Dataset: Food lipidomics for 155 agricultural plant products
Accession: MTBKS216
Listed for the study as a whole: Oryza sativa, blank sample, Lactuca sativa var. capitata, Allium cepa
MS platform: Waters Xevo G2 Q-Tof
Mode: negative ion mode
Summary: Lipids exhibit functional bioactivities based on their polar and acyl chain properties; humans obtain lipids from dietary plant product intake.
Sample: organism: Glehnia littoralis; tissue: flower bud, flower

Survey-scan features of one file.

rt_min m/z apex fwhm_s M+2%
0.06 180.8351 8.7e2 2 -
0.06 255.8228 6.1e2 2 -
0.06 341.0478 3.4e2 2 -
0.07 257.8200 5.3e2 8 -
0.07 341.9125 2.7e2 3 -
0.07 100.9320 4.8e2 1 -
0.07 106.0386 2.6e2 2 -
0.08 134.8630 4.6e2 1 -
0.08 130.0439 2.1e2 2 -
0.08 320.7083 4.3e2 2 -
0.08 324.7111 2.8e2 2 -
0.09 187.8643 4.0e2 3 -
0.09 206.9680 3.6e2 4 -
0.09 199.8022 8.1e2 3 -
0.09 160.8405 7.7e2 2 -
0.09 299.8712 3.1e2 1 -
0.09 297.8671 2.3e2 4 -
0.09 179.8410 2.1e2 2 -
0.10 102.9510 5.0e2 1 -
0.10 123.0580 3.6e2 2 -
0.10 178.9831 5.7e2 2 -
0.10 143.8654 2.4e2 3 -
0.10 299.0069 2.2e2 1 -
0.11 223.8441 3.4e2 1 -
0.11 109.0399 8.0e2 8 -
0.11 256.9530 4.2e2 2 -
0.12 195.8114 8.0e2 3 -
0.12 180.8374 7.9e2 2 -
0.12 206.9757 3.7e2 3 -
0.12 320.7199 5.1e2 2 -
0.12 142.8815 3.5e2 3 -
0.12 134.8683 4.1e2 2 -
0.12 299.8646 3.2e2 2 -
0.12 121.0408 2.3e2 3 -
0.13 127.8693 2.4e2 5 -
0.13 144.8812 3.6e2 5 -
0.14 229.8777 2.3e2 2 -
0.15 305.9332 4.1e2 3 -
0.16 195.8101 6.4e2 5 -
0.16 189.8587 2.5e2 3 -
0.16 169.8802 2.0e2 2 -
0.16 205.8382 2.0e2 2 -
0.16 178.9743 3.7e2 2 -
0.16 182.8373 2.2e2 3 -
0.17 125.8709 3.0e2 2 -
0.17 127.8731 2.3e2 3 -
0.17 107.0239 2.2e2 5 -
0.17 255.8227 5.1e2 5 -
0.17 324.7104 3.0e2 2 -
0.18 322.7173 5.8e2 4 -
0.18 162.8374 4.8e2 5 -
0.18 137.0073 3.8e2 2 -
0.19 160.8405 5.6e2 5 -
0.19 303.9396 3.9e2 4 -
0.19 132.8677 3.0e2 3 -
0.19 125.8746 2.8e2 2 -
0.20 142.8829 3.3e2 3 -
0.20 339.9205 2.8e2 4 -
0.20 168.8842 2.2e2 2 -
0.20 199.8047 5.2e2 2 -
0.21 143.8641 2.5e2 2 -
0.22 318.7201 2.2e2 2 -
0.22 341.0422 2.5e2 2 -
0.22 144.9207 2.4e2 2 -
0.23 215.0319 5.7e2 3 -
0.23 503.1652 5.6e2 7 -
0.23 107.0234 3.2e2 19 -
0.24 129.9779 4.7e2 3 -
0.25 387.1198 6.2e2 4 -
0.27 161.0453 9.4e2 8 -
0.27 137.0221 9.3e2 5 -
0.27 111.0067 8.7e2 6 -
0.27 587.1682 7.7e2 9 -
0.27 235.0618 7.4e2 9 -
0.27 693.1138 6.1e2 6 -
0.27 115.0042 5.2e2 6 -
0.27 589.1624 3.5e2 8 -
0.27 352.0736 2.2e2 9 -
0.34 723.1580 7.5e2 10 -
0.34 134.0385 6.6e2 9 -
0.34 233.0467 3.9e2 10 -
0.34 159.9754 3.4e2 9 -
0.34 177.0555 2.3e2 9 -
0.35 543.1981 5.8e2 7 -
0.35 285.0373 3.8e2 7 -
0.35 465.2169 2.6e2 3 -
0.36 135.0440 8.9e2 9 -
0.37 513.2315 8.6e2 4 -
0.37 577.1295 3.2e2 8 -
0.38 178.9765 5.9e2 7 -
0.38 663.0698 3.5e2 2 -
0.38 322.7154 2.6e2 3 -
0.39 227.0704 6.4e2 11 -
0.40 136.8621 3.3e2 11 -
0.40 452.2444 2.2e2 4 -
0.45 242.0851 2.5e2 5 -
0.46 412.9504 3.6e2 4 -
0.46 199.8068 2.5e2 10 -
0.49 160.8416 8.9e2 16 -
0.49 341.8808 7.5e2 9 -
0.51 698.0239 8.5e2 6 -
0.52 353.0949 6.9e2 4 -
0.52 323.1255 6.6e2 5 -
0.52 182.8379 5.8e2 7 -
0.52 511.2136 4.6e2 7 -
0.54 239.0696 8.0e2 6 -
0.54 187.9402 4.4e2 13 -
0.54 164.8336 3.0e2 9 -
0.54 611.1510 2.3e2 5 -
0.54 145.9307 2.1e2 9 -
0.58 515.1223 5.3e2 7 -
0.58 191.0228 4.5e2 10 -
0.58 220.0398 4.0e2 8 -
0.61 698.0329 4.6e2 2 -
0.62 158.9725 9.4e2 5 -
0.62 375.0187 7.9e2 5 -
0.62 178.9753 4.8e2 10 -
0.62 184.9525 3.5e2 6 -
0.62 111.0083 2.3e2 6 -
0.63 353.0900 3.2e2 5 -
0.63 162.9851 2.8e2 9 -
0.63 261.8899 2.1e2 11 -
0.64 354.9563 6.0e2 5 -
0.64 229.8755 2.9e2 4 -
0.64 125.8736 3.5e2 5 -
0.65 162.8408 9.1e2 14 -
0.65 260.1003 4.6e2 4 -
0.65 309.1663 3.6e2 8 -
0.65 217.8494 2.4e2 3 -
0.66 257.8181 8.7e2 3 -
0.66 256.9534 5.3e2 11 -
0.66 164.8340 2.8e2 3 -
0.67 101.9336 3.2e2 3 -
0.68 189.8599 3.7e2 4 -
0.69 320.7190 5.7e2 3 -
0.69 220.8460 3.2e2 11 -
0.69 180.9740 2.9e2 3 -
0.69 182.9528 2.1e2 3 -
0.70 136.8626 2.5e2 4 -
0.70 223.8354 6.4e2 2 -
0.70 206.9749 5.3e2 2 -
0.70 141.8681 4.3e2 9 -
0.70 134.8635 3.8e2 6 -
0.70 261.8956 3.7e2 4 -
0.71 259.8186 5.9e2 2 -
0.71 322.7163 5.0e2 2 -
0.72 141.8649 4.1e2 2 -
0.72 125.8702 2.4e2 3 -
0.72 195.8110 6.9e2 3 -
0.72 143.8638 4.1e2 5 -
0.72 201.8027 2.0e2 2 -
0.73 121.0371 3.5e2 3 -
0.73 178.9756 5.1e2 4 -
0.74 261.8908 5.5e2 1 -
0.74 609.1487 4.4e2 2 -
0.74 199.8038 6.1e2 6 -
0.74 182.8311 2.9e2 2 -
0.75 144.8819 6.3e2 3 -
0.75 132.8669 2.9e2 5 -
0.75 515.1253 4.4e2 1 -
0.75 130.0381 3.1e2 2 -
0.76 210.9464 3.3e2 2 -
0.76 160.8385 3.9e2 3 -
0.76 107.0242 3.0e2 4 -
0.77 320.7127 6.6e2 3 -
0.77 187.8616 3.8e2 1 -
0.77 142.8839 2.9e2 2 -
0.78 210.9515 5.2e2 2 -
0.78 609.1406 4.0e2 3 -
0.78 116.0227 2.5e2 2 -
0.79 158.9771 3.0e2 3 -
0.80 434.2323 4.6e2 5 -
0.80 187.8569 2.3e2 1 -
0.80 261.8951 6.2e2 3 -
0.80 189.8571 3.0e2 3 -
0.80 100.9361 5.9e2 2 -
0.80 299.0049 2.8e2 2 -
0.81 109.0402 6.7e2 5 -
0.82 320.7184 3.9e2 5 -
0.82 378.2123 2.8e2 3 -
0.83 178.9786 3.8e2 4 -
0.83 210.9485 3.9e2 4 -
0.83 259.8179 2.4e2 2 -
0.83 182.8369 2.0e2 2 -
0.83 303.9442 4.0e2 3 -
0.83 158.9754 3.7e2 4 -
0.84 220.8424 2.0e2 2 -
0.84 263.8912 3.0e2 2 -
0.85 162.8374 6.4e2 5 -
0.85 259.8129 6.3e2 3 -
0.86 257.8203 4.5e2 4 -
0.86 144.8801 3.8e2 1 -
0.87 100.9381 5.0e2 2 -
0.87 191.0164 2.2e2 3 -
0.87 439.0103 2.4e2 2 -
0.87 322.7121 5.4e2 5 -
0.87 121.0386 3.2e2 2 -
0.87 303.9373 2.6e2 4 -
0.88 107.0265 2.8e2 3 -
0.88 187.8667 2.9e2 1 -
0.88 318.7201 2.8e2 2 -
0.89 206.9715 3.2e2 2 -
0.90 435.2364 3.7e2 2 -
0.90 158.9717 3.6e2 1 -
0.90 436.0054 8.3e2 2 -
0.90 137.0092 6.3e2 2 -
0.90 121.0422 3.8e2 2 -
0.90 206.9790 3.6e2 2 -
0.90 106.0423 2.6e2 4 -
0.90 195.8112 8.4e2 4 -
0.90 199.8092 3.2e2 3 -
0.90 142.8828 2.3e2 4 -
0.91 252.9972 4.3e2 2 -
0.91 299.8626 2.0e2 2 -
0.92 297.8667 2.9e2 4 -
0.92 223.8417 2.3e2 4 -
0.92 210.9477 7.9e2 1 -
0.92 265.1468 5.6e2 2 -
0.92 199.8043 5.4e2 3 -
0.92 436.2518 3.8e2 2 -
0.92 263.8905 3.3e2 2 -
0.93 261.8929 3.5e2 5 -
0.93 609.1484 2.9e2 3 -
0.93 162.8411 2.7e2 5 -
0.93 322.7207 3.1e2 2 -
0.94 125.8767 3.0e2 1 -
0.94 320.7169 4.6e2 4 -
0.95 144.8831 4.5e2 2 -
0.95 448.0353 2.2e2 2 -
0.95 436.0050 5.0e2 2 -
0.95 109.0450 3.3e2 2 -
0.95 223.8370 2.8e2 2 -
0.97 206.9699 2.6e2 2 -
0.97 439.0122 2.5e2 4 -
0.97 224.8276 2.1e2 3 -
0.98 438.0049 6.7e2 2 -
0.98 160.8412 6.1e2 1 -
0.98 158.9752 4.1e2 5 -
0.98 261.8958 7.4e2 1 -
0.98 148.0524 2.1e2 3 -
0.99 199.8055 6.3e2 4 -
0.99 324.7062 4.0e2 2 -
0.99 263.8916 2.6e2 3 -
1.00 257.8199 4.4e2 6 -
1.00 299.0025 2.8e2 2 -
1.00 303.9457 2.7e2 2 -
1.00 223.8424 6.4e2 1 -
1.00 142.0386 2.4e2 4 -
1.01 141.8671 2.2e2 2 -
1.02 195.8122 8.6e2 7 -
1.02 164.8387 2.6e2 1 -
1.03 146.8777 2.4e2 2 -
1.05 255.8248 4.6e2 4 -
1.05 107.0272 4.5e2 2 -
1.05 303.9419 2.6e2 5 -
1.06 136.0508 2.4e2 3 -
1.09 164.8350 3.7e2 3 -
1.10 109.0394 5.2e2 6 -
1.10 125.8722 3.6e2 5 -
1.10 263.8881 3.0e2 4 -
1.11 322.7112 3.6e2 6 -
1.11 299.8651 3.5e2 4 -
1.11 575.9913 3.1e2 5 -
1.11 277.1829 2.6e2 4 -
1.11 188.0114 2.1e2 3 -
1.13 517.9778 2.7e2 3 -
1.14 109.0355 6.1e2 4 -
1.15 424.0063 7.1e2 7 -
1.15 121.0403 2.4e2 7 -
1.16 210.9482 8.5e2 3 -
1.16 160.8428 7.2e2 7 -
1.16 102.9481 2.9e2 6 -
1.16 101.9336 2.9e2 5 -
1.17 738.1820 6.9e2 3 -
1.17 416.1390 5.8e2 3 -
1.17 148.0517 3.0e2 7 -
1.17 299.2037 2.8e2 4 -
1.20 195.8088 4.4e2 4 -
1.21 182.8383 4.5e2 3 -
1.21 450.1056 3.6e2 3 -
1.21 635.3208 6.9e2 6 -
1.21 109.0390 6.4e2 4 -
1.21 132.8686 4.1e2 4 -
1.21 107.0236 2.7e2 3 -
1.21 178.9770 2.5e2 4 -
1.22 482.0243 5.0e2 4 -
1.22 393.1469 3.9e2 6 -
1.22 654.2393 4.3e2 6 -
1.22 636.3145 3.8e2 2 -
1.22 187.9413 3.2e2 5 -
1.23 182.8348 5.0e2 5 -
1.23 220.8532 4.0e2 4 -
1.23 256.9530 3.9e2 2 -
1.23 849.4764 2.2e2 3 -
1.23 360.0993 2.1e2 3 -
1.23 654.2457 6.5e2 2 -
1.23 322.7088 4.7e2 2 -
1.23 144.0562 2.8e2 4 -
1.24 490.0516 4.1e2 6 -
1.24 134.0359 3.8e2 4 -
1.24 359.0868 2.7e2 1 -
1.24 485.2840 2.0e2 5 -
1.24 162.8406 8.4e2 2 -
1.24 464.1495 2.1e2 2 -
1.24 482.0156 8.5e2 2 -
1.24 293.2118 3.4e2 4 -
1.25 210.9519 5.0e2 3 -
1.25 636.3246 4.3e2 1 -
1.25 655.2431 3.3e2 2 -
1.25 130.0403 2.2e2 2 -
1.25 432.0349 5.1e2 9 -
1.25 471.0475 3.6e2 2 -
1.26 109.0424 7.7e2 2 -
1.26 195.8121 5.6e2 1 -
1.26 206.9721 3.7e2 4 -
1.26 145.9294 3.3e2 2 -
1.27 146.9383 3.7e2 4 -
1.27 144.8747 2.7e2 3 -
1.27 482.0246 5.7e2 3 -
1.27 187.8614 3.8e2 3 -
1.27 447.0352 3.7e2 2 -
1.27 404.0491 2.3e2 4 -
1.27 469.0493 2.1e2 1 -
1.27 162.8373 4.4e2 1 -
1.28 195.8090 5.4e2 2 -
1.28 227.7953 4.2e2 1 -
1.28 456.2005 3.6e2 1 -
1.28 125.8727 3.3e2 6 -
1.28 261.8973 3.7e2 2 -
1.29 217.8523 5.4e2 1 -
1.29 142.8825 3.8e2 4 -
1.29 359.0901 3.1e2 2 -
1.29 132.8673 2.7e2 2 -
1.29 319.7676 2.2e2 1 -
1.29 164.8405 6.4e2 2 -
1.30 199.8039 3.1e2 4 -
1.30 136.0510 2.3e2 4 -
1.30 195.8158 8.9e2 3 -
1.30 223.8389 5.6e2 3 -
1.30 182.8397 7.0e2 2 -
1.30 210.9480 5.0e2 2 -
1.30 421.1444 4.6e2 1 -
1.30 225.8008 3.7e2 3 -
1.30 256.9562 2.4e2 3 -
1.30 315.8340 2.3e2 3 -
1.31 116.9278 2.3e2 2 -
1.31 109.0389 5.5e2 2 -
1.32 160.8436 5.0e2 7 -
1.32 424.0035 4.2e2 3 -
1.32 169.8321 2.6e2 2 -
1.33 259.8170 5.1e2 8 -
1.33 224.8299 3.0e2 1 -
1.33 263.8902 2.5e2 2 -
1.33 106.0434 2.1e2 3 -
1.33 436.0003 3.4e2 2 -
1.33 119.0239 2.6e2 3 -
1.33 162.8387 9.2e2 1 -
1.33 210.9510 8.5e2 2 -
1.33 144.8792 4.4e2 2 -
1.33 217.8503 4.2e2 3 -
1.33 644.2188 3.8e2 1 -
1.33 646.2087 2.4e2 2 -
1.34 142.8835 3.8e2 3 -
1.34 178.9790 3.7e2 3 -
1.34 440.0698 3.5e2 2 -
1.34 187.8586 3.3e2 2 -
1.35 420.0077 5.8e2 2 -
1.35 320.7157 4.6e2 4 -
1.35 107.0264 3.2e2 3 -
1.36 603.3270 7.0e2 3 -
1.36 422.0147 5.8e2 1 -
1.36 595.3016 2.2e2 2 -
1.36 175.0262 4.3e2 3 -
1.36 141.8676 3.9e2 2 -
1.36 142.0415 2.5e2 3 -
1.36 297.8701 2.4e2 3 -
1.37 100.9380 6.8e2 2 -
1.37 223.8404 4.1e2 3 -
1.37 182.8393 3.3e2 1 -
1.37 322.7173 3.3e2 3 -
1.37 223.8358 4.2e2 3 -
1.37 134.8655 4.0e2 1 -
1.37 480.1880 3.3e2 4 -
1.40 175.0236 3.6e2 6 -
1.40 255.8243 6.8e2 4 -
1.41 453.1629 5.2e2 2 -
1.41 130.0379 4.2e2 3 -
1.41 125.8716 2.1e2 2 -
1.41 178.9742 3.7e2 2 -
1.42 295.2300 4.4e2 1 -
1.42 261.8901 3.3e2 3 -
1.42 480.1964 4.9e2 4 -
1.42 303.9375 2.5e2 3 -
1.43 603.3368 8.8e2 4 -
1.43 320.7176 5.9e2 3 -
1.43 199.8026 4.8e2 4 -
1.43 162.8412 3.6e2 3 -
1.44 210.9531 4.4e2 2 -
1.44 109.0391 4.5e2 4 -
1.44 263.8914 3.2e2 2 -
